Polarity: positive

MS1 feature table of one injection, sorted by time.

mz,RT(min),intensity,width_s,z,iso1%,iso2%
239.885,17.87,6.9e1,3,-,-,-
358.803,17.87,4.8e1,4,-,-,-
163.989,17.87,2.7e1,8,-,-,-
214.887,17.87,2.2e1,5,-,-,-
217.860,17.88,1.8e1,5,-,-,-
174.952,17.89,6.1e1,2,-,-,-
160.952,17.89,3.2e1,4,-,-,-
320.861,17.89,3.6e1,5,-,-,-
129.951,17.90,3.6e1,5,-,-,-
175.950,17.90,3.3e1,3,-,-,-
151.953,17.90,1.9e1,6,-,-,-
169.973,17.91,6.4e1,7,-,-,-
153.978,17.91,3.6e1,5,-,-,-
420.778,17.91,2.6e1,3,-,-,-
200.984,17.91,1.8e1,6,-,-,-
246.858,17.92,4.6e1,2,-,-,-
408.783,17.92,3.6e1,2,-,-,-
138.986,17.92,3.0e1,3,-,-,-
109.015,17.92,2.0e1,6,-,-,-
127.962,17.92,1.8e1,5,-,-,-
110.517,17.93,3.3e1,12,-,-,-
153.948,17.93,2.8e1,2,-,-,-
176.968,17.93,1.5e1,3,-,-,-
171.989,17.94,6.6e1,13,-,-,-
127.454,17.94,1.8e1,10,-,-,-
406.786,17.94,1.5e1,5,-,-,-
147.965,17.94,6.8e1,12,-,-,-
146.977,17.94,2.8e1,5,-,-,-
206.422,17.94,1.3e1,4,-,-,-
293.842,17.95,4.3e1,2,-,-,-
309.834,17.95,3.5e1,5,-,-,-
210.920,17.96,7.6e1,6,-,-,-
309.840,17.96,3.3e1,5,-,-,-
131.967,17.96,2.9e1,4,-,-,-
699.615,17.96,1.7e1,4,-,-,-
385.816,17.97,8.3e1,5,-,-,-
338.837,17.97,6.1e1,20,-,-,-
185.913,17.97,2.4e1,3,-,-,-
484.781,17.97,1.8e1,5,-,-,-
114.964,17.98,7.5e1,26,-,-,-
